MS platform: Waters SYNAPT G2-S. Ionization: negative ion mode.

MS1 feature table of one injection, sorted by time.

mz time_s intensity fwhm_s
335.0613 235 2.9e2 3
634.1205 235 2.4e2 2
378.9172 236 6.7e2 2
164.9273 236 3.7e2 4
495.0861 236 3.2e2 6
360.9745 236 2.7e2 5
272.0889 236 4.4e2 4
302.0551 236 4.3e2 5
452.9214 236 3.8e2 3
443.2271 236 3.3e2 3
396.8889 236 2.3e2 11
328.0564 236 2.8e2 3
655.1035 236 2.2e2 3
195.9139 236 2.0e2 5
520.9100 237 4.1e2 7
663.1254 237 3.1e2 2
444.1737 237 2.6e2 3
248.0054 237 2.5e2 7
514.8917 237 2.4e2 4
427.0232 237 2.2e2 6
843.5278 237 1.8e2 3
611.1088 237 1.7e2 2
362.0997 237 3.2e2 2
877.3921 237 2.9e2 6
429.1547 237 2.5e2 2
328.9025 237 2.1e2 18
295.1266 237 5.0e2 3
587.0260 237 4.6e2 2
273.0609 237 1.2e2 3
436.9632 237 1.2e2 3
400.1347 238 5.0e2 4
109.0293 238 4.1e2 3
292.9859 238 3.9e2 11
466.8534 238 2.3e2 2
248.9089 238 4.1e2 3
457.0963 238 2.1e2 9
404.1938 238 2.0e2 2
145.9303 238 2.0e2 5
300.9894 238 1.8e2 3
151.9223 238 1.4e2 4
588.8942 238 1.4e2 5
341.0835 239 5.1e2 9
866.4036 239 3.9e2 12
888.3867 239 1.8e2 6
158.8929 239 1.6e2 6
156.8945 239 1.5e2 6
165.0165 239 4.6e2 6
370.0392 239 3.6e2 5
429.1482 239 1.9e2 2
604.0640 239 1.9e2 5
574.0083 239 1.5e2 4
433.1020 240 3.1e2 5
678.0722 240 2.8e2 4
345.1765 240 2.6e2 5
612.1444 240 2.2e2 3
653.1473 240 2.0e2 6
314.1336 240 1.9e2 4
604.0733 240 1.8e2 4
397.1257 240 1.8e2 3
632.0666 240 1.7e2 5
359.0644 241 7.4e2 5
272.0215 241 7.3e2 5
354.0767 241 7.0e2 5
179.1189 241 6.8e2 6
376.0573 241 6.1e2 5
124.0106 241 5.7e2 5
457.0637 241 4.9e2 5
186.0091 241 4.4e2 5
338.0627 241 2.9e2 4
517.1389 241 1.7e2 5
140.0047 242 7.4e2 4
525.0516 242 6.7e2 4
302.0533 242 5.9e2 5
444.0454 242 5.8e2 4
422.0643 242 4.0e2 3
720.0977 242 3.6e2 5
379.0479 242 3.2e2 4
242.0462 242 3.0e2 7
407.9973 242 3.0e2 5
419.0664 242 2.6e2 5
430.1396 242 2.4e2 4
263.0836 242 2.4e2 4
605.2789 242 1.9e2 10
125.0175 243 4.8e2 4
380.1629 243 4.1e2 4
490.0487 243 3.2e2 4
584.1238 243 2.9e2 4
89.0243 243 5.8e2 10
636.2953 243 3.3e2 5
652.1165 243 2.9e2 3
515.9891 243 2.2e2 5
206.9719 244 3.0e2 5
508.0617 244 3.4e2 1
866.9046 244 3.1e2 5
793.1495 244 2.8e2 2
525.0460 244 2.7e2 6
358.1479 244 2.7e2 1
255.2316 244 2.1e2 7
676.0543 244 1.5e2 2
201.0382 244 6.2e2 3
621.1262 244 3.6e2 14
184.9499 244 2.4e2 17
384.9336 244 5.4e2 8
588.0705 244 3.9e2 7
218.9818 244 3.7e2 16
148.8998 244 3.7e2 8
158.0822 244 2.9e2 3
865.9078 244 2.1e2 2
368.8879 244 1.6e2 5
239.1011 245 5.0e2 6
448.0017 245 4.6e2 3
398.8649 245 3.5e2 8
210.9489 245 3.4e2 1
271.0378 245 2.8e2 2
74.0249 245 2.5e2 5
335.0589 245 2.4e2 7
495.0853 245 2.3e2 5
151.0259 245 2.1e2 8
867.3955 245 1.7e2 3
227.1397 245 7.6e2 9
417.0327 245 4.6e2 3
771.1687 245 3.8e2 3
328.0574 245 3.3e2 6
277.1179 245 2.9e2 5
316.0978 245 1.7e2 1
368.0777 245 3.9e2 2
336.0652 245 3.9e2 1
180.0127 245 3.0e2 4
265.0825 245 2.6e2 10
536.9984 245 2.0e2 5
192.9286 245 1.9e2 3
232.9175 245 1.5e2 1
229.0690 245 7.6e2 7
257.1004 245 4.6e2 5
153.1031 245 4.2e2 3
655.1041 245 3.2e2 21
636.3046 245 1.6e2 6
185.0429 245 4.6e2 5
327.0649 245 3.2e2 4
238.9311 245 2.9e2 13
633.3062 245 2.6e2 2
397.1848 245 1.5e2 5
343.1260 246 5.8e2 7
240.9101 246 5.7e2 11
265.0261 246 4.4e2 18
374.0892 246 3.5e2 5
132.8680 246 2.3e2 11
320.8852 246 1.9e2 12
204.1237 247 4.4e2 7
396.1247 247 4.3e2 3
427.0209 247 2.4e2 7
466.8527 247 2.3e2 5
514.2827 247 1.9e2 6
96.9600 247 1.6e2 7
496.9438 247 1.6e2 4
888.8927 247 1.5e2 6
157.0116 249 5.1e2 9
421.1363 249 2.2e2 7
159.8933 249 2.0e2 26
875.2411 249 4.3e2 4
258.9147 249 3.7e2 9
145.9304 249 2.1e2 7
404.0332 249 1.6e2 6
357.0791 250 7.5e2 4
524.0335 250 6.0e2 6
457.0503 250 3.7e2 9
520.9068 250 3.4e2 22
128.0349 250 3.0e2 8
373.2078 250 2.9e2 6
205.0885 250 2.9e2 3
306.0757 250 2.4e2 15
478.0267 250 2.3e2 6
472.0212 250 1.8e2 3
329.0318 250 1.5e2 6
419.9984 251 5.8e2 9
178.9779 251 3.3e2 6
487.9854 251 1.7e2 7
864.0820 251 1.5e2 7
574.0155 251 1.3e2 3
348.0714 251 4.1e2 11
592.0213 251 3.7e2 3
358.8735 251 2.7e2 7
334.0414 251 2.6e2 16
678.9882 251 2.3e2 8
604.9906 251 2.3e2 7
228.9609 251 2.2e2 7
782.1338 251 1.9e2 4
164.9270 251 1.8e2 3
441.9802 251 1.8e2 4
348.0672 251 4.0e2 5
536.9993 251 3.9e2 8
294.0543 251 2.9e2 22
458.0438 251 2.5e2 9
168.9888 251 2.1e2 7
587.0250 251 1.8e2 5
176.0376 251 1.5e2 5
727.9937 251 1.4e2 5
260.1494 252 3.9e2 20
543.0144 252 3.8e2 11
413.0106 252 3.3e2 8
686.3249 252 3.0e2 8
469.0123 252 2.8e2 18
897.0956 252 2.5e2 2
508.0168 252 2.0e2 9
394.8925 252 2.0e2 11
616.1288 252 1.6e2 5
523.1660 252 3.1e2 15
611.0002 252 2.6e2 3
555.9723 252 2.0e2 5
182.9544 252 2.0e2 4
194.1291 252 1.9e2 3
567.1275 252 1.8e2 9
843.5263 252 4.4e2 3
446.0199 252 2.9e2 6
134.0470 254 4.8e2 9
682.1191 254 4.6e2 5
188.9865 254 3.7e2 9
198.0220 255 6.9e2 5
401.0264 255 5.2e2 11
416.9985 255 5.0e2 8
615.1342 255 4.0e2 10
701.1023 255 3.3e2 11
345.0258 255 2.2e2 16
160.8914 255 2.1e2 10
352.9889 255 2.0e2 11
554.9731 255 1.8e2 9
461.0894 257 7.6e2 7
529.0752 257 7.2e2 10
475.0304 257 6.5e2 14
1032.1939 257 6.4e2 7
74.0245 257 5.3e2 8
420.0828 257 5.3e2 6
519.1203 257 4.6e2 9
733.1630 257 3.6e2 7
541.1669 257 3.5e2 7
559.1097 257 3.5e2 9
398.9929 257 3.5e2 8
453.2073 257 3.4e2 5
318.1117 257 3.3e2 7
1042.1460 257 2.8e2 9
383.0832 257 2.5e2 14
484.9852 257 2.4e2 9
259.0169 257 2.3e2 18
243.0443 258 6.9e2 11
186.0557 258 5.6e2 8
370.9927 258 5.3e2 11
438.9796 258 5.2e2 12
130.0659 258 4.7e2 8
575.0829 258 4.2e2 7
1054.1797 258 3.5e2 11
275.0114 258 3.4e2 11
338.9827 258 2.7e2 15
195.9137 258 2.0e2 14
347.0296 258 1.7e2 10
237.8698 258 1.6e2 9
370.9965 260 3.9e2 11
96.9702 260 2.9e2 9
135.0312 260 2.7e2 6
506.9665 260 2.6e2 13
151.0258 260 1.7e2 8
196.9206 262 4.0e2 11
399.2316 262 2.6e2 11
322.9138 263 2.8e2 3
587.0306 263 2.1e2 4
196.8939 263 1.9e2 10
316.9469 263 6.8e2 8
239.9026 263 3.9e2 15
182.9544 263 3.9e2 6
965.0840 263 3.6e2 15
206.9726 263 3.6e2 12
823.1006 264 2.8e2 6
996.1480 264 1.3e2 3
235.0195 264 6.2e2 4
394.8886 264 5.9e2 32
379.0064 264 5.1e2 4
200.9852 264 3.9e2 3
243.8788 264 3.9e2 12
466.8534 264 3.6e2 7
254.9168 264 3.1e2 4
184.9496 264 2.5e2 9
506.0277 264 2.2e2 2
154.9477 264 2.2e2 10
633.1217 264 2.2e2 13
274.0924 264 5.0e2 22
384.9335 264 4.8e2 2
244.9752 264 4.2e2 1
222.0253 264 4.0e2 1
358.8744 264 3.7e2 3
448.0019 264 3.3e2 21
1032.0687 264 3.3e2 2
255.2327 264 2.7e2 6
172.0975 264 1.9e2 6
186.9264 264 1.8e2 1
566.1214 264 1.8e2 2
326.9024 264 6.8e2 11
132.8679 264 4.9e2 18
243.0979 264 4.5e2 6
310.9301 264 4.3e2 4
229.0028 264 3.3e2 2
343.0292 264 3.3e2 2
289.8852 264 2.6e2 29
186.9382 264 2.4e2 12
295.1268 264 2.0e2 5
136.8626 264 1.4e2 2
242.0450 264 1.2e2 2
145.0506 265 6.3e2 3
610.1091 265 2.5e2 12
304.9134 265 2.3e2 3
817.1184 265 2.3e2 4
886.0704 265 2.1e2 21
806.6285 265 2.1e2 3
258.9154 265 6.7e2 3
825.3714 265 4.2e2 4
422.1246 265 4.0e2 2
449.1777 265 2.9e2 3
265.0817 265 2.4e2 2
212.0369 265 2.3e2 6
249.0372 265 2.2e2 5
334.0375 265 2.0e2 3
375.0001 265 2.0e2 4
162.8929 265 2.0e2 18
292.9843 265 2.0e2 3
313.0787 265 6.5e2 7
652.2549 265 5.4e2 4
320.8844 265 3.7e2 4
534.8404 265 3.3e2 3
958.0676 265 3.1e2 10
164.9271 265 3.0e2 5
144.9588 265 2.9e2 19
840.0695 265 2.5e2 1
188.9486 265 2.3e2 24
323.0980 265 2.2e2 3
175.9596 265 1.9e2 4
1100.0579 265 1.8e2 4
625.1407 265 3.5e2 3
657.1142 265 3.4e2 3
282.1113 265 3.3e2 7
477.0767 265 3.3e2 3
381.0013 265 3.0e2 5
145.9300 265 2.4e2 4
859.0282 265 2.0e2 2
316.1504 266 4.9e2 6
361.1169 267 2.2e2 7
635.0593 269 2.7e2 7
563.2188 269 2.7e2 11
483.2163 269 2.0e2 6
357.0869 271 6.8e2 12
806.0407 271 6.5e2 9
605.1315 271 4.8e2 10
762.0363 271 4.5e2 11
756.1201 271 4.3e2 11
858.0512 271 3.2e2 15
550.0351 271 2.1e2 16
864.0798 274 4.7e2 18
209.9894 274 3.4e2 14
896.0034 274 2.2e2 14
156.0669 276 5.7e2 12
613.3325 276 3.7e2 12
228.9599 278 6.6e2 14
230.9569 278 4.2e2 7
907.0548 278 2.8e2 30
298.1400 280 2.9e2 9
898.1044 280 2.8e2 10
195.9135 280 2.6e2 15
904.1020 280 2.5e2 20
393.0778 280 2.4e2 8
787.1543 281 7.1e2 18
844.0810 281 4.4e2 30
340.8343 281 4.0e2 37
152.9054 281 2.6e2 19
876.0316 281 1.9e2 6
437.0852 281 7.1e2 9
875.1182 281 6.4e2 8
906.0508 281 5.9e2 13
529.0530 282 3.5e2 16
310.9323 282 3.2e2 10
996.0164 282 3.0e2 12
534.8412 282 2.6e2 13
332.8672 282 2.4e2 9
865.0840 282 2.0e2 7
456.8618 282 1.6e2 5
928.0321 283 6.4e2 26
884.0682 283 5.4e2 6
861.0440 283 4.6e2 22
965.0873 283 3.6e2 25
638.1866 283 3.5e2 2
531.1933 283 2.8e2 3
974.0368 283 2.2e2 17
144.0458 283 1.9e2 9
156.8940 283 1.8e2 6
897.0992 283 7.3e2 14
466.2291 283 5.5e2 5
346.0538 283 5.0e2 26
637.1849 283 5.0e2 15
545.2584 283 4.7e2 3
837.0559 283 4.5e2 8
806.6278 283 3.4e2 15
218.9837 283 3.0e2 2
294.8302 283 1.9e2 7
310.8574 283 1.5e2 2
